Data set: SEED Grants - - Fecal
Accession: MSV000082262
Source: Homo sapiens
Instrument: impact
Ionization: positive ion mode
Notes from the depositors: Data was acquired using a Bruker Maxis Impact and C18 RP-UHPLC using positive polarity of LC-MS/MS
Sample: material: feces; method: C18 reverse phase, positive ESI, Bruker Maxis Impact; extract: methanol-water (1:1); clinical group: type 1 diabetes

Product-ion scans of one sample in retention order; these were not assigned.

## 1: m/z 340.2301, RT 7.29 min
No.	m/e	rel_int
1	163.0325	12
2	181.0446	11
3	207.0611	24
4	227.1133	9
5	233.0769	21
6	251.0880	30
7	277.1045	22
8	318.2193	14
9	321.1333	11
10	340.2307	100

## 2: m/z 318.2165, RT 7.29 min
No.	m/e	rel_int
1	161.0702	16
2	163.0322	16
3	205.0983	13
4	207.0609	31
5	227.1113	13
6	233.0782	19
7	251.0885	37
8	277.1050	28
9	296.2033	15
10	318.2162	100

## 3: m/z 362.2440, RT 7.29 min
No.	m/e	rel_int
1	163.0341	7
2	207.0607	15
3	225.0723	5
4	233.0780	13
5	251.0887	25
6	277.1051	15
7	321.1321	6
8	340.2307	13
9	340.7329	6
10	362.2451	100

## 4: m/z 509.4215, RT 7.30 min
No.	m/e	rel_int
1	85.1040	28
2	89.0623	100
3	133.0902	98
4	177.1181	44
5	274.1902	15
6	289.1727	17
7	333.2009	16
8	362.2434	27
9	362.7477	12
10	507.3472	18

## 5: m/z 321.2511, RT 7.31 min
No.	m/e	rel_int
1	161.0695	17
2	163.0325	19
3	207.0604	35
4	233.0742	27
5	251.0876	41
6	277.1064	27
7	296.7047	18
8	318.7193	100
9	319.2194	24
10	321.2520	56

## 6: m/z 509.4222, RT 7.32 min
No.	m/e	rel_int
1	85.1040	18
2	89.0622	81
3	133.0899	100
4	177.1180	39
5	251.0880	10
6	296.2029	11
7	333.2025	12
8	362.2450	29
9	362.7449	11
10	507.3447	13

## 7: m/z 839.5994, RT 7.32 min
No.	m/e	rel_int
1	133.0890	1
2	837.5812	1
3	839.6001	100

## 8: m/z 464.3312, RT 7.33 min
No.	m/e	rel_int
1	85.1038	21
2	89.0623	82
3	133.0901	92
4	165.0963	100
5	177.1170	35
6	274.1908	12
7	296.2033	13
8	318.2176	35
9	318.7191	12
10	333.1983	17

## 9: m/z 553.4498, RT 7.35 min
No.	m/e	rel_int
1	85.1036	20
2	89.0624	67
3	133.0900	100
4	177.1181	39
5	221.1457	9
6	252.1751	19
7	296.2029	13
8	318.2170	12
9	340.2318	13
10	551.3779	11

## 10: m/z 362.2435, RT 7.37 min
No.	m/e	rel_int
1	161.0697	10
2	183.0848	7
3	207.0598	14
4	233.0767	13
5	251.0880	25
6	277.1046	18
7	321.1313	9
8	340.2320	13
9	340.7321	7
10	362.2447	100

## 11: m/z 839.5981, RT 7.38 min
No.	m/e	rel_int
1	133.0895	1
2	839.5991	100

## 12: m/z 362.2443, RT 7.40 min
No.	m/e	rel_int
1	161.0698	7
2	163.0321	5
3	207.0608	18
4	233.0770	12
5	251.0876	25
6	277.1047	18
7	321.1339	7
8	340.2304	11
9	340.7335	6
10	362.2447	100

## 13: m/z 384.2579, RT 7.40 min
No.	m/e	rel_int
1	163.0324	6
2	189.0498	5
3	207.0599	15
4	233.0772	8
5	251.0879	20
6	277.1048	17
7	321.1318	8
8	362.2447	10
9	362.7458	4
10	384.2591	100

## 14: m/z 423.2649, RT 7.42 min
No.	m/e	rel_int
1	134.9881	12
2	152.9996	44
3	154.0028	1
4	162.9842	34
5	163.9880	2
6	180.9954	100
7	181.9993	5
8	199.0069	16
9	237.0603	4
10	311.1366	1

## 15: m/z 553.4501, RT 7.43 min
No.	m/e	rel_int
1	85.1051	14
2	89.0624	58
3	133.0897	80
4	134.0928	8
5	177.1183	33
6	296.2028	12
7	318.2159	16
8	340.2310	100
9	340.7327	39
10	341.2358	10

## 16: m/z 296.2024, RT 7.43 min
No.	m/e	rel_int
1	161.0702	35
2	163.0332	31
3	181.0430	23
4	183.0841	30
5	205.0971	25
6	207.0611	49
7	233.0779	41
8	251.0886	65
9	277.1056	48
10	296.2029	100

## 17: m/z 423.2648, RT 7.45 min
No.	m/e	rel_int
1	89.0624	2
2	133.0901	2
3	134.9882	10
4	152.9995	46
5	162.9841	33
6	180.9953	100
7	181.9984	5
8	199.0061	15
9	237.0604	4
10	311.1360	2

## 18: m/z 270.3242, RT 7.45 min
No.	m/e	rel_int
1	174.9514	15
2	192.9638	41
3	207.0579	13
4	210.9745	63
5	226.9702	16
6	228.9857	100
7	251.0882	14
8	257.0529	28
9	267.0401	12
10	270.3250	44

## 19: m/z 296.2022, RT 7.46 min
No.	m/e	rel_int
1	161.0695	24
2	163.0326	28
3	181.0443	19
4	183.0833	21
5	205.0974	21
6	207.0602	51
7	233.0766	31
8	251.0888	58
9	277.1051	31
10	296.2034	100

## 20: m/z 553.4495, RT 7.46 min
No.	m/e	rel_int
1	85.1039	16
2	89.0622	79
3	133.0901	100
4	177.1180	46
5	183.2162	13
6	296.2027	16
7	318.2168	13
8	340.2305	91
9	340.7327	31
10	371.2400	10

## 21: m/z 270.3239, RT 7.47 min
No.	m/e	rel_int
1	174.9516	19
2	192.9621	46
3	210.9746	76
4	226.9691	28
5	228.9857	100
6	239.0423	17
7	244.9809	17
8	257.0552	32
9	267.0397	18
10	270.3232	41

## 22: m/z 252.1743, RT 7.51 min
No.	m/e	rel_int
1	126.0482	34
2	139.0550	52
3	145.0221	34
4	148.0618	35
5	161.0695	84
6	163.0320	87
7	181.0437	53
8	189.0499	40
9	207.0598	100
10	233.0784	44

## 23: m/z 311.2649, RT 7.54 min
No.	m/e	rel_int
1	105.0361	37
2	149.0626	71
3	167.0936	6
4	201.0421	5
5	247.1588	7
6	256.1624	6
7	265.1743	8
8	311.2646	100

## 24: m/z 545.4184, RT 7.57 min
No.	m/e	rel_int
1	487.3767	1
2	503.3434	1
3	543.4033	2
4	545.4178	100

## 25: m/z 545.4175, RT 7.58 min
No.	m/e	rel_int
1	487.3755	1
2	503.3401	1
3	543.3479	1
4	543.4009	3
5	545.4174	100

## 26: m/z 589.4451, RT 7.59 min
No.	m/e	rel_int
1	409.3591	1
2	547.3693	1
3	587.4302	2
4	589.4457	100

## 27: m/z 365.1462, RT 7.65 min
No.	m/e	rel_int
1	161.0697	7
2	181.0410	7
3	207.0600	15
4	251.0875	13
5	277.1051	6
6	294.2907	23
7	362.2396	15
8	362.7447	13
9	363.3085	11
10	365.1458	100

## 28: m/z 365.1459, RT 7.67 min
No.	m/e	rel_int
1	107.0870	5
2	109.1015	5
3	207.0556	10
4	243.1078	8
5	251.0850	7
6	294.2852	14
7	317.1856	6
8	335.1985	9
9	363.3064	5
10	365.1460	100

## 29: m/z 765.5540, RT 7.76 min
No.	m/e	rel_int
1	337.1124	1
2	451.2780	1
3	762.5014	1
4	763.4729	1
5	763.5294	1
6	765.5540	100

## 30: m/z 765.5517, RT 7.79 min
No.	m/e	rel_int
1	177.1160	1
2	337.1140	3
3	338.1182	1
4	449.2675	1
5	451.2779	13
6	452.2838	4
7	761.5496	1
8	762.5130	2
9	763.5311	3
10	765.5545	100

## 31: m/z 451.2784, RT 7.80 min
No.	m/e	rel_int
1	89.0624	6
2	133.0885	7
3	205.1664	5
4	229.1643	9
5	233.1586	8
6	239.1573	6
7	395.2165	10
8	435.3407	7
9	449.3302	9
10	451.2783	100

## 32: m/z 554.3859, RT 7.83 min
No.	m/e	rel_int
1	89.0615	1
2	131.0740	1
3	133.0897	1
4	175.1372	1
5	177.1163	1
6	505.3373	1
7	551.3712	3
8	551.8840	1
9	552.3742	2
10	554.3872	100

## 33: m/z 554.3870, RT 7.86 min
No.	m/e	rel_int
1	133.0878	1
2	175.1382	1
3	447.3051	1
4	551.3788	2
5	551.8789	1
6	552.3802	1
7	554.3865	100

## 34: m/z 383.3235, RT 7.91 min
No.	m/e	rel_int
1	100.0783	7
2	381.2729	3
3	383.3223	100

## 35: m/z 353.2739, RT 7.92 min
No.	m/e	rel_int
1	98.9792	19
2	116.9886	39
3	134.9972	16
4	147.1200	23
5	159.0002	44
6	161.1392	16
7	175.1168	25
8	351.1920	18
9	351.2254	100
10	353.2748	40

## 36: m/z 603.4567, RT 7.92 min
No.	m/e	rel_int
1	261.1117	3
2	365.1465	7
3	366.1494	3
4	411.3715	6
5	485.3553	3
6	600.4363	6
7	601.3934	12
8	601.4334	13
9	601.8854	3
10	603.4568	100

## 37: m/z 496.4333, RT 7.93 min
No.	m/e	rel_int
1	133.0919	23
2	155.0133	17
3	383.1414	61
4	411.3746	25
5	439.2059	100
6	440.2039	16
7	441.2242	27
8	477.3447	31
9	493.3438	83
10	494.3506	36

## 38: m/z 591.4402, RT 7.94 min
No.	m/e	rel_int
1	81.0718	2
2	107.0519	1
3	393.3624	2
4	411.3719	92
5	412.3759	31
6	413.3797	4
7	429.3816	4
8	430.3869	2
9	589.4432	100
10	591.4491	7

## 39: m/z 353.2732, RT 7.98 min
No.	m/e	rel_int
1	86.0995	11
2	116.9894	23
3	147.0004	12
4	158.9977	14
5	177.0110	30
6	351.1894	26
7	351.2215	100
8	353.2775	27

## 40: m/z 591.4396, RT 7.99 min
No.	m/e	rel_int
1	81.0718	2
2	393.3604	1
3	411.3716	84
4	412.3754	29
5	413.3778	3
6	429.3829	3
7	430.3857	1
8	589.4424	100
9	591.4456	5

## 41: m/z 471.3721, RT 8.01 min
No.	m/e	rel_int
1	251.0530	8
2	261.1168	5
3	307.1165	7
4	363.1815	7
5	369.3209	5
6	411.3347	21
7	412.3370	5
8	468.3628	4
9	469.3613	7
10	471.3748	100

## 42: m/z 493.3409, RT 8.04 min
No.	m/e	rel_int
1	211.0972	2
2	383.1419	3
3	439.2025	9
4	441.2220	9
5	449.3129	22
6	450.3165	9
7	467.3261	4
8	468.3235	2
9	491.3442	14
10	493.3399	100

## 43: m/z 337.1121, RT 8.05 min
No.	m/e	rel_int
1	158.9992	2
2	215.0240	2
3	264.2732	3
4	292.2700	14
5	293.2724	3
6	335.1884	6
7	335.2260	4
8	337.1115	100

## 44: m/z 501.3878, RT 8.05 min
No.	m/e	rel_int
1	499.3809	2
2	501.3877	100

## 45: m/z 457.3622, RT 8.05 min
No.	m/e	rel_int
1	109.1029	1
2	175.1492	1
3	215.1499	1
4	421.3561	5
5	422.3610	3
6	437.3507	3
7	438.3578	1
8	439.3656	2
9	455.3612	20
10	457.3603	100

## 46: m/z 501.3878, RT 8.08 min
No.	m/e	rel_int
1	339.2318	1
2	498.2914	1
3	499.2962	1
4	499.3776	3
5	501.3875	100

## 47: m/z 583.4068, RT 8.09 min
No.	m/e	rel_int
1	117.0918	1
2	133.0885	1
3	145.0901	1
4	175.1371	1
5	267.1622	1
6	447.3017	1
7	580.3982	1
8	580.9020	1
9	581.3975	1
10	583.4075	100

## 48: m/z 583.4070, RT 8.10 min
No.	m/e	rel_int
1	117.0933	1
2	145.0889	1
3	175.1362	1
4	267.1588	1
5	447.3040	1
6	580.4042	1
7	580.8972	1
8	581.4045	1
9	583.4071	100

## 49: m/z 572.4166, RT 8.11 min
No.	m/e	rel_int
1	117.0933	57
2	175.1380	41
3	255.1646	28
4	261.1154	34
5	331.2167	35
6	337.1132	82
7	365.1402	36
8	389.2590	30
9	569.4138	100
10	570.4130	50

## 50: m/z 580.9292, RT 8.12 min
No.	m/e	rel_int
1	117.0944	84
2	175.1364	72
3	267.1608	90
4	331.2117	59
5	389.2596	71
6	577.4073	78
7	578.3907	96
8	578.4280	91
9	579.3408	66
10	579.3964	100

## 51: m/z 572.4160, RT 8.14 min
No.	m/e	rel_int
1	117.0923	27
2	175.1375	15
3	261.1144	25
4	337.1103	42
5	365.1423	19
6	389.2589	21
7	447.2984	20
8	505.3488	16
9	569.4120	100
10	570.4165	37

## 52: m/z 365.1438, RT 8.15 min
No.	m/e	rel_int
1	105.0364	3
2	161.1303	3
3	243.1053	5
4	300.8871	3
5	337.2065	3
6	363.3817	6
7	365.1443	100

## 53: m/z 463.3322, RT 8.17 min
No.	m/e	rel_int
1	95.0879	5
2	127.0416	3
3	145.1045	4
4	460.3155	3
5	461.3327	74
6	463.3285	100

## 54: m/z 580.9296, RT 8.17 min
No.	m/e	rel_int
1	152.9968	8
2	162.9821	9
3	180.9929	45
4	216.9932	8
5	219.0098	10
6	235.0056	39
7	244.9899	23
8	263.0010	100
9	319.0646	14
10	449.2063	8

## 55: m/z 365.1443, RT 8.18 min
No.	m/e	rel_int
1	105.0349	3
2	163.0789	3
3	243.1045	8
4	363.3800	6
5	365.1439	100

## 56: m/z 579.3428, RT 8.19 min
No.	m/e	rel_int
1	152.9978	8
2	180.9937	50
3	199.0037	11
4	219.0096	8
5	235.0043	31
6	237.0574	9
7	244.9897	15
8	263.0007	100
9	264.0038	11
10	319.0651	16

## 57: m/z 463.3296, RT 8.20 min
No.	m/e	rel_int
1	149.0981	5
2	165.0944	25
3	166.0971	4
4	175.1137	3
5	177.0945	5
6	205.1265	8
7	427.3725	7
8	428.3710	3
9	461.3336	19
10	463.3289	100

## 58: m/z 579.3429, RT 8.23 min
No.	m/e	rel_int
1	152.9978	9
2	180.9936	50
3	199.0037	10
4	216.9943	9
5	219.0111	10
6	235.0049	38
7	244.9887	22
8	263.0009	100
9	264.0044	10
10	319.0664	16

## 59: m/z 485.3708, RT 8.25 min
No.	m/e	rel_int
1	443.3232	2
2	482.2906	6
3	482.3839	3
4	483.3157	2
5	483.3903	10
6	485.3684	100

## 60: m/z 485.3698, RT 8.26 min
No.	m/e	rel_int
1	302.8948	1
2	443.2951	1
3	465.3454	1
4	482.2881	1
5	482.3593	1
6	483.3891	6
7	485.3696	100

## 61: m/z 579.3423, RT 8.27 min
No.	m/e	rel_int
1	162.9827	15
2	180.9931	44
3	199.0041	12
4	216.9933	12
5	235.0052	38
6	244.9910	18
7	263.0006	100
8	319.0637	14
9	576.4012	15
10	577.4147	23

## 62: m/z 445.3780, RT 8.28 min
No.	m/e	rel_int
1	121.1054	5
2	165.0959	25
3	259.0360	7
4	315.1061	7
5	389.1820	9
6	425.3453	5
7	427.3653	7
8	442.3360	8
9	442.3722	8
10	443.3427	100

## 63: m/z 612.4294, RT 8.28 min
No.	m/e	rel_int
1	117.0925	1
2	315.1022	1
3	317.1818	1
4	337.1145	1
5	609.3609	2
6	609.4224	5
7	609.8611	1
8	609.9229	2
9	610.4249	2
10	612.4289	100

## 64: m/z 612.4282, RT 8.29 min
No.	m/e	rel_int
1	267.1608	1
2	269.1443	1
3	315.1024	1
4	317.1812	1
5	561.2535	1
6	609.3486	1
7	609.4241	3
8	609.9177	1
9	610.4182	2
10	612.4291	100

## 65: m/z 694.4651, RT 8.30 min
No.	m/e	rel_int
1	89.0616	1
2	133.0887	2
3	166.0946	1
4	177.1139	3
5	188.1085	1
6	333.1941	1
7	337.1122	2
8	691.5102	23
9	692.5191	12
10	694.4653	100

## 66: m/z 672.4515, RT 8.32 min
No.	m/e	rel_int
1	133.0899	4
2	144.0813	2
3	177.1153	2
4	283.2706	4
5	349.1938	2
6	377.2238	2
7	669.4628	5
8	669.9442	2
9	670.4501	3
10	672.4500	100

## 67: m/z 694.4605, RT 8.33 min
No.	m/e	rel_int
1	89.0577	2
2	133.0885	2
3	166.0909	2
4	188.1058	2
5	337.1122	3
6	691.5091	27
7	691.6453	2
8	692.4604	6
9	692.5173	14
10	694.4663	100

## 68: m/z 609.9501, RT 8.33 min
No.	m/e	rel_int
1	117.0926	36
2	157.1063	20
3	175.1357	50
4	255.1647	23
5	313.2034	22
6	389.2612	27
7	447.2982	52
8	563.3876	22
9	607.4311	100
10	608.4245	48

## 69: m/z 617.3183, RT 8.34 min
No.	m/e	rel_int
1	269.1400	21
2	315.1025	27
3	389.1780	13
4	477.9985	20
5	540.0162	50
6	558.0267	18
7	613.9331	56
8	614.4409	38
9	615.4523	20
10	617.3205	100

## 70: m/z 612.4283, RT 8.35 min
No.	m/e	rel_int
1	117.0938	1
2	175.1388	1
3	259.0415	1
4	315.1038	1
5	389.2619	1
6	609.3462	1
7	609.4217	1
8	609.9200	1
9	610.4257	1
10	612.4280	100

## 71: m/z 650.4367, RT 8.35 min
No.	m/e	rel_int
1	144.0803	2
2	337.0530	3
3	337.1120	100
4	338.1148	15
5	339.1159	3
6	612.9308	3
7	647.4834	19
8	648.4415	10
9	648.4767	9
10	650.4371	74

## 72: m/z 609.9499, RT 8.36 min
No.	m/e	rel_int
1	117.0920	18
2	175.1364	19
3	186.1270	11
4	447.3056	15
5	563.3847	12
6	606.4102	73
7	606.9111	100
8	607.4176	79
9	607.9181	12
10	608.4178	16

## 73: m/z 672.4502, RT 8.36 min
No.	m/e	rel_int
1	133.0878	3
2	144.0771	2
3	177.1148	2
4	283.2703	2
5	377.2199	2
6	669.3948	1
7	669.4510	3
8	670.4545	3
9	670.9044	1
10	672.4515	100

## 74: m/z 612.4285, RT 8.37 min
No.	m/e	rel_int
1	117.0932	1
2	315.1053	1
3	389.2596	1
4	447.2996	1
5	609.3517	1
6	609.4232	1
7	609.9205	1
8	610.4265	1
9	612.4282	100

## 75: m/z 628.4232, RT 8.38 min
No.	m/e	rel_int
1	133.0872	3
2	166.0933	2
3	283.2683	4
4	305.1608	2
5	337.1095	2
6	625.0593	2
7	625.4359	5
8	626.3765	2
9	626.4410	5
10	628.4243	100

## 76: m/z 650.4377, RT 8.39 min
No.	m/e	rel_int
1	133.0883	3
2	337.1120	99
3	338.1159	16
4	339.1154	3
5	612.9260	4
6	613.4286	2
7	647.4838	27
8	648.4417	11
9	648.4840	10
10	650.4378	100

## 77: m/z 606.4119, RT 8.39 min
No.	m/e	rel_int
1	261.1150	3
2	365.1458	5
3	366.1456	2
4	447.3018	2
5	505.3457	2
6	563.3907	2
7	603.4553	27
8	604.4583	13
9	604.9073	2
10	606.4092	100

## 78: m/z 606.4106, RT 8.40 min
No.	m/e	rel_int
1	133.0865	2
2	261.1139	2
3	337.1088	2
4	365.1450	5
5	389.2616	2
6	541.2957	3
7	603.4572	42
8	604.4028	4
9	604.4601	16
10	606.4099	100

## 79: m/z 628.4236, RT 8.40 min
No.	m/e	rel_int
1	89.0615	2
2	133.0879	2
3	166.0908	2
4	177.1131	1
5	311.0053	1
6	625.0475	1
7	625.4251	2
8	626.4205	3
9	626.9135	1
10	628.4240	100

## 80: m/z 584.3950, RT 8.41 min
No.	m/e	rel_int
1	133.0882	1
2	177.1155	2
3	261.1331	1
4	267.1635	2
5	283.2672	2
6	406.2159	1
7	541.3006	2
8	581.3951	3
9	582.3874	3
10	584.3959	100

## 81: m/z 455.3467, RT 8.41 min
No.	m/e	rel_int
1	85.0314	4
2	147.1201	3
3	149.1325	4
4	161.1016	3
5	407.3391	5
6	437.3501	5
7	438.3613	4
8	452.3304	13
9	453.3463	12
10	455.3451	100

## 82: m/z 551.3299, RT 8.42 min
No.	m/e	rel_int
1	338.1154	3
2	384.2133	4
3	449.2556	7
4	451.2730	3
5	477.2520	9
6	495.2661	8
7	548.3640	4
8	549.3149	13
9	549.3904	9
10	551.3297	100

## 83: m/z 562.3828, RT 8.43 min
No.	m/e	rel_int
1	89.0604	3
2	133.0881	2
3	145.0887	1
4	207.1400	2
5	515.3273	1
6	519.3181	2
7	559.4291	38
8	560.4292	20
9	560.8748	1
10	562.3814	100

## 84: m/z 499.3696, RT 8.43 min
No.	m/e	rel_int
1	90.9802	3
2	158.9665	2
3	261.1107	2
4	322.8708	2
5	497.2886	3
6	497.3832	11
7	499.3705	100

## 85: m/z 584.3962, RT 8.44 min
No.	m/e	rel_int
1	89.0624	1
2	144.0797	2
3	145.0924	1
4	261.1444	1
5	267.1609	2
6	541.3010	4
7	581.3291	1
8	581.4071	4
9	582.3948	5
10	584.3951	100

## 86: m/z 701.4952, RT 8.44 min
No.	m/e	rel_int
1	149.1341	1
2	226.9563	1
3	337.1146	1
4	365.1406	2
5	697.9297	1
6	698.4732	3
7	699.4540	4
8	699.5067	3
9	699.9707	1
10	701.4951	100

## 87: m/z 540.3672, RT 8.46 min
No.	m/e	rel_int
1	97.1031	2
2	142.0318	3
3	177.1139	2
4	397.3934	3
5	497.2898	3
6	537.3740	3
7	538.3075	3
8	538.3683	3
9	538.4756	2
10	540.3687	100

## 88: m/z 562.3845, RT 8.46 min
No.	m/e	rel_int
1	133.0896	2
2	207.1387	3
3	515.3218	2
4	519.3151	2
5	559.4261	17
6	560.1439	2
7	560.3832	3
8	560.4293	7
9	560.8836	2
10	562.3815	100

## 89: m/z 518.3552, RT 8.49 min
No.	m/e	rel_int
1	133.0900	3
2	144.0841	3
3	309.2873	3
4	313.2738	6
5	477.3412	4
6	515.3992	52
7	516.3038	5
8	516.3607	39
9	516.4026	22
10	518.3545	100

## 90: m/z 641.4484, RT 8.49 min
No.	m/e	rel_int
1	157.1215	1
2	305.1624	2
3	325.2098	2
4	337.1104	2
5	338.1124	1
6	505.3537	1
7	638.4348	2
8	638.9438	1
9	639.4391	6
10	641.4500	100

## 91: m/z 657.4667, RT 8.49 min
No.	m/e	rel_int
1	337.1122	1
2	338.1116	1
3	654.4096	1
4	654.4554	2
5	654.5071	1
6	654.7736	1
7	655.0922	1
8	655.4636	5
9	657.4689	100

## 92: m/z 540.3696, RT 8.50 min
No.	m/e	rel_int
1	89.0590	1
2	133.0887	2
3	142.0281	4
4	144.0798	1
5	397.3942	2
6	497.2811	1
7	537.3784	2
8	537.8608	2
9	538.3705	3
10	540.3682	100

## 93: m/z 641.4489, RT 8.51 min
No.	m/e	rel_int
1	117.0931	1
2	175.1377	1
3	305.1637	1
4	325.2063	1
5	337.1100	1
6	638.4117	1
7	638.9315	1
8	639.4418	3
9	639.9451	1
10	641.4493	100

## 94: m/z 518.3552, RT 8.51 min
No.	m/e	rel_int
1	209.0815	3
2	211.1002	2
3	227.1312	2
4	245.1432	3
5	309.2934	2
6	313.2841	3
7	515.3354	4
8	515.3866	22
9	516.3564	36
10	518.3543	100

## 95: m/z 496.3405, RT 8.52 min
No.	m/e	rel_int
1	123.0774	5
2	158.9694	9
3	226.9564	7
4	261.1197	7
5	313.2900	5
6	493.3346	11
7	494.3381	9
8	494.5741	16
9	496.3408	100

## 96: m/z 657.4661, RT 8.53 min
No.	m/e	rel_int
1	653.9415	6
2	654.4076	11
3	654.4484	15
4	654.6764	6
5	654.7693	6
6	654.9449	8
7	655.0945	6
8	655.4532	24
9	655.9352	6
10	657.4678	100

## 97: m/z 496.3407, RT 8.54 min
No.	m/e	rel_int
1	89.0609	3
2	90.9782	4
3	133.1027	3
4	158.9666	6
5	226.9538	3
6	313.2769	3
7	493.3371	6
8	494.3447	5
9	494.5743	16
10	496.3403	100

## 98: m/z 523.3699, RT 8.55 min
No.	m/e	rel_int
1	123.1165	3
2	209.0836	5
3	211.0992	10
4	267.1277	4
5	309.2856	3
6	313.2751	5
7	520.3798	3
8	520.4885	2
9	521.3553	59
10	523.3714	100

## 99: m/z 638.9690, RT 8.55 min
No.	m/e	rel_int
1	117.0928	72
2	175.1363	100
3	186.1272	53
4	325.2058	69
5	447.3017	95
6	505.3407	71
7	621.4311	54
8	635.4607	67
9	635.4934	71
10	637.4433	92

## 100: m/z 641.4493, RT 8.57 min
No.	m/e	rel_int
1	117.0924	1
2	175.1364	1
3	389.2595	1
4	447.2990	1
5	505.3427	1
6	638.4303	1
7	639.4521	1
8	641.4487	100
